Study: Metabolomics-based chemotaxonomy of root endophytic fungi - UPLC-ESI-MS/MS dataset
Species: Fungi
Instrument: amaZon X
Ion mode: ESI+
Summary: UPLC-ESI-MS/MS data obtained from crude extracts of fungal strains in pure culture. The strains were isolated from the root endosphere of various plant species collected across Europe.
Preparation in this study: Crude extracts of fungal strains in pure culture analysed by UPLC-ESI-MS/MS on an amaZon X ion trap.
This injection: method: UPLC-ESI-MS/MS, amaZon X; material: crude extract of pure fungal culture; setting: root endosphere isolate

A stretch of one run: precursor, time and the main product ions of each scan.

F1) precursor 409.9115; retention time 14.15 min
strong (>30%): 285.1494
medium (5-30%): 339.1918 283.1536 286.1396 189.0462 284.1534 133.0822 321.1510 267.1494 229.1132 391.2930 269.1331 311.1697 217.1093 325.1657 340.1826 257.1225 297.1655
weak (<5%): 392.2424 393.2606 231.1375 243.1003 203.1028 265.0790 282.2449 215.0936 137.0589 281.1309 239.1786 287.0933 307.1473 161.1162 223.0460 270.1724 299.1352 149.1423

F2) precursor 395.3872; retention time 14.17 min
strong (>30%): 377.3206 311.2024 293.1693 269.1300
medium (5-30%): 251.1476 378.3440 307.1581 325.2142 335.2950 312.1456 271.1503 268.1805 241.1084 267.1228 326.2263 227.1043 237.0978 283.1755 376.3290 297.1161 294.1793 255.2207 223.0310 336.2553 197.1241 201.1454 298.2542 322.1746 270.2067
weak (<5%): 245.1384 337.1705 225.0360 308.0788 299.2369 216.0613 211.1520

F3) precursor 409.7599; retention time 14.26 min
strong (>30%): 285.1543 391.2625 339.1940
medium (5-30%): 283.1249 189.0957 286.1134 392.2664 267.1428 229.1083 393.3171 217.0321 173.0976 296.1393 133.1179 284.1509 257.1075 269.1326 287.1224 311.1813 325.1863 390.3647 340.1453 321.1307 203.0192 199.1516 268.1466 373.2528 265.1567 251.1135 209.1148
weak (<5%): 227.1041 243.0555 171.0289 307.1832 299.1296 190.0969

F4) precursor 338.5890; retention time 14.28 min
strong (>30%): 134.0804 267.2007
medium (5-30%): 266.1440 135.1201 304.2648 268.1597
weak (<5%): 282.2917 321.9625 172.0146 278.9593 260.9285 173.0217 121.0841 106.0515 195.0663 149.1777 269.3343 303.1249 183.0662

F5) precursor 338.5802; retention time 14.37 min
strong (>30%): 134.0287 267.1480 266.1277
medium (5-30%): 282.2251 210.0592 135.1124 303.2870 283.1313 268.2703 320.2787 280.1838
weak (<5%): 158.9924 163.1026 256.2639 295.0058 296.1436 179.9594 248.0216 133.0705 321.1344 323.6830 226.0792 107.1034 226.2296 197.2405 142.0409 253.0796 206.0844 281.0803 119.0530 280.8035 227.2093 304.2810 328.6533 198.1159 106.0498

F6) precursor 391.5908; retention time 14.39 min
strong (>30%): 149.0079 279.0469
medium (5-30%): 166.9728 149.9641 267.1188 113.0432
weak (<5%): 280.1110 259.9688 260.8250 260.1792 337.1783 251.1469 281.1737 120.9410

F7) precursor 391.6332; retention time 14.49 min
strong (>30%): 268.1331
medium (5-30%): 149.0042 267.1595 269.1147 279.1069 289.1414 237.1464 249.1402 253.0783 166.9899 195.0657 270.1825 239.1819
weak (<5%): 224.0620 185.0575 321.1484 171.0693 251.1537 265.1109 173.1071 225.1590 199.0827 335.1755 211.1191 295.1495 263.1518 333.2481 373.2309 181.0794 261.0975 213.0958 209.1689 221.0576 291.1328 347.2650 331.1848

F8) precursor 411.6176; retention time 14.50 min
strong (>30%): 393.2890
medium (5-30%): 394.2715 269.1345 268.1621 267.1271 283.2155 285.1093 309.1630 173.0291
weak (<5%): 335.2756 375.2302 259.1589 270.2101 287.1672 323.2347 211.1049 395.2671 257.1648 354.2657 201.0682 336.2107 159.1527

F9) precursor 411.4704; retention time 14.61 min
strong (>30%): 393.2641
medium (5-30%): 394.2432 298.1580 269.1633 268.1665 392.3119 251.1528 285.1062 297.2142 287.1330 301.0421 270.1322 267.1745 189.0686 375.3014 283.1008 299.0845 383.2820 173.0254 286.1935 309.2155
weak (<5%): 244.1428 341.1922 245.1191 323.2635 209.2137 221.0926 352.2504 191.0838 198.0013 378.3108 349.1475 289.0529 336.3240 183.1415 190.0237

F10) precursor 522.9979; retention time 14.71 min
strong (>30%): 298.2789 270.2959
medium (5-30%): 299.3558 271.2902 465.2896 297.1684 296.1968
weak (<5%): 300.2786 272.2303

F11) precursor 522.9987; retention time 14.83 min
strong (>30%): 298.2946 270.3080
medium (5-30%): 299.3303 505.4177 271.2770 503.4756 506.3598 504.9361 283.1661 433.2021 494.4118 185.0177 463.2197 464.2163 267.2263 504.3433 412.2719 490.2877
weak (<5%): 272.1682 365.0467 486.1890 483.1000 423.1781 487.4154 476.3378 395.6780 291.1779 285.2118 219.0223 445.1558 504.5185 471.3294 421.3519 296.0219 465.2499 461.7719

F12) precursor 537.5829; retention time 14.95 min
strong (>30%): 255.1207
medium (5-30%): 256.1061 491.3589 197.0903 213.1009
weak (<5%): 397.2800 479.4199 492.0055 527.6024

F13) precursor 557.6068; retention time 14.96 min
strong (>30%): 539.7073 315.1757 431.1962 513.3954 538.4503
medium (5-30%): 309.2620 520.3057 377.3343 329.1647 536.5818 259.1779 297.0223 538.8989 516.4305 305.0660 389.1174 467.3442 523.0223 336.2448 276.1727 299.1707 242.0218 370.9595 311.3648 355.4158 541.2103 337.0222 482.3342 432.0774 432.3377 321.1466 445.4300 335.9599 303.0300 186.0841 189.0531

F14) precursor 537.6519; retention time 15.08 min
strong (>30%): 255.1014
medium (5-30%): 213.0429 256.1222 197.0706 397.2139
weak (<5%): 257.2256 268.2415 208.9592 198.0244

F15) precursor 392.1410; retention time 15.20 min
strong (>30%): 265.1169 266.1186 173.0524 267.1182
medium (5-30%): 307.1364 321.1518 223.0734 251.1119 213.1385 279.0971 237.0912 309.1393 197.0112 211.0910 373.2893 148.9676 231.1644 283.1813 125.1121
weak (<5%): 268.1138 187.0618 280.0427 247.0773 135.0869 175.0968 209.0318 295.0825 224.0537 199.0168 308.1473 128.9948 238.0597 252.0865 293.1088 269.1006 159.0066

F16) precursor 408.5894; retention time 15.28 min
strong (>30%): 350.2720 366.2875 268.1138
medium (5-30%): 226.1313 390.3169 351.2749 380.3129 364.3034 242.1435 240.1183 367.2758 308.2433 322.3236 391.2873 365.3021 381.2950 188.0379 310.2103 338.2163 186.0530 283.1304 265.1127
weak (<5%): 227.0665 294.1317 241.0575 284.1480 282.1729 365.0703 158.0439 266.1191 216.0842 280.1904 268.9532 213.2339 336.2034 352.1235

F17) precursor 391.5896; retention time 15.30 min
strong (>30%): 265.1040 266.1186 267.1046 173.0877
medium (5-30%): 149.0292 321.2302 279.1028 307.0921 223.0735 211.0780 171.0575 225.0375 237.1362 231.1797 268.1046 166.9362 213.0505 263.1203 112.9469 373.2075 309.2637 194.9327 209.1065 253.1213 293.1465 229.1521 350.2106 119.1293 260.7687 322.1185 269.2315 222.0362 199.0970 249.0723 224.0485 128.9956

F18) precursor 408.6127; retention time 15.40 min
strong (>30%): 350.2254 366.2845 226.1519 380.2747 390.3141 364.2846 268.1568 351.2968
medium (5-30%): 391.2670 367.2910 240.1206 365.2790 322.2077 381.2854 352.2171 269.1707 308.1510 310.1751 283.1518 294.1564 242.1582 241.1976 227.1147 255.1898 392.2918 309.2605 296.1302 363.2807 336.2274 267.1358
weak (<5%): 338.2434 282.1118 211.1145 266.0735 389.2813 357.2360

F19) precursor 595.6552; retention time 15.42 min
strong (>30%): 313.1461
medium (5-30%): 255.0777 314.1642 271.1285 213.0436
weak (<5%): 256.1481 272.1369 578.4498

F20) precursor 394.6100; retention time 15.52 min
strong (>30%): 134.0989 323.2103 322.2189
medium (5-30%): 135.0880 324.2343 282.1709
weak (<5%): 268.1451 252.1007 227.2005 170.0587

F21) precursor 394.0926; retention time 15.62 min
strong (>30%): 268.1180 269.1573
medium (5-30%): 267.1069 335.2189 199.0584 211.1136 283.1768 375.2855 270.1398 309.1233
weak (<5%): 323.2495 225.0754 297.1753 253.1553 336.2628 291.1876 171.0975 226.1677 251.1324 223.0547 227.1698 173.0912 249.0629 250.1688 265.1046 322.2636 195.0156 292.2200 144.9868 378.2306 252.1109 241.0835 279.1361

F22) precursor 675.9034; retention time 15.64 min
strong (>30%): 419.1982 541.2672
medium (5-30%): 263.1663 543.2827 542.3103 541.4163 420.1163 657.3030 497.1215 448.9904 323.1165 542.4263 547.2407 323.2740
weak (<5%): 391.3044 541.6155 588.3964 497.2727 335.2180 336.3020 586.3022 264.0513

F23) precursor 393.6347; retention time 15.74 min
strong (>30%): 268.1595 269.1191
medium (5-30%): 267.1778 335.2542 199.1235 211.1291 251.1386 134.1246 375.2664 323.2055 291.1392 227.1237 241.1080
weak (<5%): 253.1561 283.2601 309.1996 225.1130 270.1237 265.1700 252.0931 213.1647 249.1266 336.2427 209.1416 239.1469 121.1332 187.0802 171.0753 195.1233 200.1086 322.2449 173.0796 376.2010 212.1159 235.1105 215.1883

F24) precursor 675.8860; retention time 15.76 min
strong (>30%): 336.1275 541.2611 638.5035 323.2362 419.1686 350.1542 656.5010 463.2267 549.2281 618.4595 503.3598
medium (5-30%): 616.3657 545.3656 284.9196 278.9908 218.0842 566.5219 489.3435 413.1461 554.2094 562.4280 544.7419 492.1033 445.2405 654.3343 598.4281 204.0014 627.2432 563.2654 542.3239 639.5850 615.5001 544.2927 393.1420 335.1824 620.8030

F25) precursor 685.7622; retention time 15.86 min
strong (>30%): 429.2768 611.3810 371.2621 683.3231
medium (5-30%): 649.3604 329.2020 647.3527 387.1832 612.3466 648.2600 681.4218 613.2583 430.2745 388.1072 675.8620 613.4597 489.2527 515.3104 431.1953 666.3358 467.3542 513.3022 669.4192 651.3205 413.3136 405.0294 621.4816 622.3814 665.5605 682.4557 640.2639 430.9825 641.3241 650.2919 355.0219 333.2041

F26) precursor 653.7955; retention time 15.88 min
strong (>30%): 371.1754 313.1679
medium (5-30%): 329.1703 372.2194 271.0564 317.1675 314.1907 373.2032
weak (<5%): 330.1710 636.4233 272.1172 595.3934 634.4383 331.1904

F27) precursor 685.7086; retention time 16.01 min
strong (>30%): 429.2542 371.2178
medium (5-30%): 387.2069 430.2074 611.3594 329.2587 668.3792 641.3415 372.1806 667.3865 651.4321 431.2635
weak (<5%): 640.3115 427.2186 515.2209 531.3400 585.3582 388.0722 683.3350 649.2330 612.3837 435.3459 597.2775 493.4552 668.5347 513.3463 648.1964 329.9912

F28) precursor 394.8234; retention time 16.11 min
strong (>30%): 269.1502
medium (5-30%): 268.1514 377.2825 270.1667 215.0966 271.1497 311.2554 229.1563 253.1727 177.0991 337.1823 251.1592 173.0475 255.1478 293.1411 325.2462 134.0678 187.0837 197.1565 283.2091 201.1172 199.0696 241.1854 213.1438
weak (<5%): 243.0958 211.1622 227.1132 209.0793 312.1744 307.1724 135.1155 175.1081 272.2331 299.1290 189.1186 338.2571

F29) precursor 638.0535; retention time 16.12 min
strong (>30%): 577.3818 355.1549 578.4058
medium (5-30%): 519.4247 297.1371 295.1177 359.1900 356.2390 579.3339 313.1231 577.5667 535.4664 618.3829 253.1485 360.0384
weak (<5%): 619.4012 237.0329 296.1362 599.3899 314.1192 520.5084 391.1158 229.0845 496.4151 622.1682 243.1154 521.3363 369.0863 391.9611 407.7755 600.2938 627.5053 255.0746 549.1782 602.3538 337.1194

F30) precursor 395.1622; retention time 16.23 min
strong (>30%): 269.1449 268.1082 134.0890
medium (5-30%): 267.1291 323.1892 270.1518 377.2477 322.2127 251.1034 311.2092 335.2475 375.3031 253.1563 271.1407 213.1664 241.1056 211.1420 309.1854 177.1778 229.1550 215.1585 135.0576 283.1774 325.2189 239.1402 336.2166
weak (<5%): 171.0267 254.1774 293.1448 199.1338 265.2223 291.1471 297.1935 240.2056 169.0931 173.0221

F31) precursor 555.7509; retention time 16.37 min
strong (>30%): 519.3715
medium (5-30%): 520.3768 461.3489 462.3424
weak (<5%): 521.2824 273.0529 237.1364 371.2182

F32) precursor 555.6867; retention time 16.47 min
strong (>30%): 519.3879 520.3728
medium (5-30%): 461.3563 521.4119
weak (<5%): 536.4620 477.2500 323.2947 462.3342 237.2136 273.0746 539.3148 327.1230

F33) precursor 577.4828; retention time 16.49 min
strong (>30%): 535.3989 295.1300 536.3614
medium (5-30%): 575.3453 253.0593 237.1248 254.0849
weak (<5%): 537.3605 405.1577 519.3314 296.1226 560.7065 559.3172 211.1087 299.1885

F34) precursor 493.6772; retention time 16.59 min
strong (>30%): 381.2514
medium (5-30%): 382.2502 269.1268 475.4247
weak (<5%): 261.2372 279.1490 383.1988

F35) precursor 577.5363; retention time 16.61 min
strong (>30%): 535.3439 295.1421 536.3503
medium (5-30%): 237.0799 253.0900 405.2533 560.3911 296.1262 558.5763 447.3345
weak (<5%): 254.0721 195.0568 522.9911 299.1578 559.3474 559.1208 294.3040 280.1538 326.0744 327.1572 355.2092 277.1611 273.1470 447.8052 493.8666 394.1644 532.5251 394.3773 280.3178 550.4489 526.1782 451.1183 309.1467 561.5830 390.3655

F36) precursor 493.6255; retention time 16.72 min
strong (>30%): 381.2239 475.3264
medium (5-30%): 382.2183 261.1905 269.1373 476.3022 279.1666 477.3026 243.2258 474.4064 239.0615
weak (<5%): 475.5716 473.4369 211.1217 405.2238 380.3342 383.2763 435.2555 395.4230 447.1498 251.1650 189.1467 408.1765 377.1368 280.2354 424.1590 351.1700 212.0529 298.1782 461.3121 439.1829 149.1588 162.1183 429.4645 198.9299 361.2185

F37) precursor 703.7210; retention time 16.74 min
strong (>30%): 569.3313 419.1273 570.3920
medium (5-30%): 669.4593 693.9597 420.0804 375.0223 636.5546 503.2718 454.0532 481.3074 635.2777 641.1470 602.6172 593.1119 677.8970 684.4543 677.3036 655.9929 465.1159 636.2753 609.0530 463.0847 403.1888 687.5607 490.2407 365.1280 479.3346 571.3969 660.3121 630.5538 631.4903 504.3965 262.9644 529.2457 257.9905

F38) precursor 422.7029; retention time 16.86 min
strong (>30%): 336.2449 337.2500
medium (5-30%): 134.0714 148.1083 350.2643 322.2076 296.1902
weak (<5%): 323.2219 338.2491 364.2884 351.1274 377.2270 195.0895 135.0581

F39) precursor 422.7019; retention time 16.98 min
strong (>30%): 336.2284
medium (5-30%): 337.2344 322.2263 134.1156 148.1176 350.2283 351.2473 338.2274
weak (<5%): 323.2861 364.3257 352.2325 296.2096 365.2357

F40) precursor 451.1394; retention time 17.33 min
strong (>30%): 322.2058 190.1264 306.2387
medium (5-30%): 323.2057 134.0581 378.2537 250.1148 379.2459 191.1395 251.1697 308.1729 210.1023 435.0924 266.2148 449.2074 394.4532 135.1427 282.2637 394.2466 338.0972 399.3018
weak (<5%): 238.9815 339.3128 175.1861 365.2545 163.1047 170.0529 307.2028 259.0535 338.2900 147.9543 307.0031 435.3128 194.0789 194.9763 235.0782
